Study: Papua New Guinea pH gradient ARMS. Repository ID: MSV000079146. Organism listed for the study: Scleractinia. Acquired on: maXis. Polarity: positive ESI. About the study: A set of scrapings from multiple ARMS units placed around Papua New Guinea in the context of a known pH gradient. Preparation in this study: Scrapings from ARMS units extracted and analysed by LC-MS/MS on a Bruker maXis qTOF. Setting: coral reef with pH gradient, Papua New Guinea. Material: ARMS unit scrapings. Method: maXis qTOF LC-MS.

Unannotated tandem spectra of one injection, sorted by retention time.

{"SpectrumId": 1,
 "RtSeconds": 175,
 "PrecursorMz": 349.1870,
 "peak_list": [[349.186, 1.000], [347.173, 0.122], [344.897, 0.077], [318.035, 0.077], [308.885, 0.079], [305.150, 0.115], [289.209, 0.107], [274.931, 0.110], [274.153, 0.158], [271.920, 0.138], [269.131, 0.107], [262.129, 0.089], [260.999, 0.094], [255.053, 0.097], [254.875, 0.107], [233.746, 0.041], [231.933, 0.145], [230.988, 0.115], [225.047, 0.107], [190.905, 0.102], [177.004, 0.161], [173.020, 0.133], [144.948, 0.125], [144.084, 0.110], [140.958, 0.112], [129.041, 0.133]]}

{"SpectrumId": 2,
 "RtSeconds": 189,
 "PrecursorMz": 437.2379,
 "peak_list": [[437.234, 1.000], [433.897, 0.052], [431.947, 0.064], [397.941, 0.123], [396.149, 0.039], [388.918, 0.071], [361.809, 0.055], [359.160, 0.052], [353.203, 0.050], [334.870, 0.053], [331.042, 0.052], [328.862, 0.041], [325.910, 0.091], [322.148, 0.094], [321.138, 0.103], [313.950, 0.101], [308.092, 0.069], [293.138, 0.050], [286.134, 0.080], [275.932, 0.096], [271.861, 0.078], [265.134, 0.075], [251.083, 0.048], [249.110, 0.052], [242.892, 0.130], [236.949, 0.055], [233.071, 0.116], [184.093, 0.084], [182.925, 0.071], [178.995, 0.093], [177.062, 0.078], [175.113, 0.107], [175.084, 0.082], [170.085, 0.085], [105.068, 0.084]]}

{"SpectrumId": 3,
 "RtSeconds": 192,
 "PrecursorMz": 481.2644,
 "peak_list": [[481.262, 1.000], [478.844, 0.062], [474.746, 0.053], [470.265, 0.051], [469.540, 0.076], [455.171, 0.058], [442.288, 0.087], [436.185, 0.083], [431.179, 0.075], [425.947, 0.055], [411.151, 0.075], [396.174, 0.103], [365.011, 0.052], [349.887, 0.038], [332.152, 0.062], [316.884, 0.052], [310.872, 0.082], [302.037, 0.048], [267.154, 0.062], [246.873, 0.049], [230.968, 0.055], [197.048, 0.094], [183.042, 0.076], [180.998, 0.049], [145.054, 0.053], [129.106, 0.094], [107.963, 0.083]]}

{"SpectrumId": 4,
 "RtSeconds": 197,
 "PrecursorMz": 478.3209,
 "peak_list": [[478.317, 0.177], [476.340, 0.122], [475.326, 0.120], [460.313, 0.096], [459.148, 0.102], [421.199, 0.102], [410.167, 0.098], [408.178, 0.137], [381.991, 0.085], [373.162, 0.094], [359.881, 0.083], [341.244, 0.142], [314.927, 0.139], [313.016, 0.107], [301.107, 0.135], [298.901, 0.105], [287.193, 0.109], [286.192, 1.000], [276.962, 0.105], [249.182, 0.126], [248.177, 0.105], [247.180, 0.991], [247.063, 0.152], [226.046, 0.083], [225.012, 0.168], [223.921, 0.100], [223.885, 0.096], [220.024, 0.085], [216.123, 0.384], [215.120, 0.989], [179.971, 0.113], [177.109, 0.185], [176.109, 0.865], [171.060, 0.100], [131.070, 0.120], [130.062, 0.091]]}

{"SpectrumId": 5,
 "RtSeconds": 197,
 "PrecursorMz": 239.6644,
 "peak_list": [[221.112, 0.113], [215.972, 0.073], [215.117, 0.113], [214.909, 0.122], [203.886, 0.089], [200.972, 0.096], [192.915, 0.074], [177.107, 0.195], [177.086, 0.098], [176.107, 0.222], [171.933, 0.112], [165.927, 0.087], [165.026, 0.078], [159.093, 0.085], [158.958, 0.071], [134.939, 0.082], [131.065, 0.113], [130.090, 0.048], [130.066, 1.000], [129.145, 0.099], [120.075, 0.119], [120.021, 0.099], [116.030, 0.121], [112.113, 0.112], [104.061, 0.090]]}

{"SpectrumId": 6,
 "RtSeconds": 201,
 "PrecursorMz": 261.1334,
 "peak_list": [[261.131, 0.202], [251.734, 0.174], [249.120, 0.206], [236.863, 0.182], [229.913, 0.253], [216.122, 0.253], [215.114, 0.407], [213.037, 0.162], [212.034, 0.209], [207.990, 0.194], [196.942, 0.146], [192.882, 0.202], [190.123, 0.079], [189.920, 0.292], [188.095, 0.217], [164.010, 0.099], [162.937, 0.233], [155.901, 0.233], [151.008, 0.190], [139.011, 0.186], [137.978, 0.182], [136.930, 0.194], [132.070, 0.202], [131.070, 0.229], [130.064, 1.000], [129.140, 0.273], [128.048, 0.206], [103.057, 0.217], [101.950, 0.241], [93.066, 0.142]]}

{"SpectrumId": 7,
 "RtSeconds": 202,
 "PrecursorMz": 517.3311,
 "peak_list": [[503.296, 0.064], [499.335, 0.059], [491.279, 0.065], [470.066, 0.062], [466.229, 0.044], [447.892, 0.042], [427.352, 0.053], [395.112, 0.049], [394.231, 0.044], [357.157, 0.084], [353.095, 0.068], [350.203, 0.044], [340.146, 0.049], [327.172, 0.046], [288.201, 0.095], [287.196, 0.200], [286.193, 1.000], [265.131, 0.064], [244.041, 0.044], [239.015, 0.077], [217.162, 0.048], [216.119, 0.057], [215.154, 0.062], [215.117, 0.888], [214.912, 0.059], [214.133, 0.052], [213.069, 0.067], [187.083, 0.058], [158.066, 0.070], [136.082, 0.049]]}

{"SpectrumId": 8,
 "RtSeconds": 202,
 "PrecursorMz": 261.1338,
 "peak_list": [[245.156, 0.069], [243.057, 0.090], [240.010, 0.109], [233.017, 0.048], [232.965, 0.149], [215.115, 0.188], [214.927, 0.143], [206.932, 0.106], [205.079, 0.172], [200.924, 0.103], [190.060, 0.122], [176.954, 0.178], [156.028, 0.096], [152.983, 0.138], [140.914, 0.154], [131.068, 0.265], [130.065, 1.000], [129.134, 0.257], [112.119, 0.183], [103.050, 0.098]]}

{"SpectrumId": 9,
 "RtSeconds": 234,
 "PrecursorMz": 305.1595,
 "peak_list": [[305.158, 1.000], [287.199, 0.069], [285.123, 0.054], [280.947, 0.059], [270.934, 0.075], [266.926, 0.045], [262.997, 0.066], [261.141, 0.072], [259.055, 0.047], [251.989, 0.075], [238.957, 0.061], [238.084, 0.093], [234.923, 0.086], [233.926, 0.034], [232.935, 0.062], [231.935, 0.069], [230.959, 0.047], [226.154, 0.063], [222.963, 0.047], [220.944, 0.062], [205.946, 0.107], [204.933, 0.069], [200.961, 0.076], [197.920, 0.075], [194.131, 0.056], [193.123, 0.037], [192.968, 0.085], [190.175, 0.062], [189.043, 0.065], [178.007, 0.058], [175.000, 0.055], [171.066, 0.099], [149.021, 0.049], [145.102, 0.076], [142.066, 0.082], [107.969, 0.080]]}

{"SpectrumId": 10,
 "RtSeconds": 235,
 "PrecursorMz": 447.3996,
 "peak_list": [[447.395, 1.000], [445.375, 0.059], [445.289, 0.065], [435.774, 0.051], [430.378, 0.049], [429.378, 0.062], [428.365, 0.048], [418.390, 0.081], [412.395, 0.048], [378.150, 0.037], [337.118, 0.071], [330.855, 0.063], [321.206, 0.056], [305.158, 0.060], [292.873, 0.048], [285.966, 0.076], [265.897, 0.082], [264.898, 0.055], [242.945, 0.063], [240.927, 0.087], [238.215, 0.155], [236.215, 0.051], [228.934, 0.076], [224.937, 0.080], [224.207, 0.081], [223.180, 0.074], [222.188, 0.098], [214.204, 0.081], [212.206, 0.082], [212.054, 0.091], [206.930, 0.054], [119.088, 0.082], [118.000, 0.065], [112.106, 0.044], [109.103, 0.078], [107.965, 0.048]]}

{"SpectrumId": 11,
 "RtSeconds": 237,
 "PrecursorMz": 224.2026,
 "peak_list": [[224.201, 1.000], [222.187, 0.105], [215.201, 0.101], [214.909, 0.075], [210.190, 0.179], [208.206, 0.128], [196.166, 0.053], [194.153, 0.084], [190.153, 0.089], [184.950, 0.066], [182.920, 0.069], [176.975, 0.068], [175.907, 0.095], [175.145, 0.102], [172.043, 0.065], [159.945, 0.042], [146.103, 0.096], [145.138, 0.098], [144.929, 0.101], [143.980, 0.074], [142.974, 0.071], [134.949, 0.053], [128.984, 0.068], [123.115, 0.099], [116.972, 0.069], [101.952, 0.179], [95.087, 0.078]]}

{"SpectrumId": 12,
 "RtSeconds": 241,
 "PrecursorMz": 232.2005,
 "peak_list": [[223.192, 0.402], [211.186, 0.050], [210.190, 0.121], [209.196, 1.000], [208.206, 0.100], [196.173, 0.056], [195.184, 0.135], [192.176, 0.061], [168.140, 0.060], [126.130, 0.043]]}
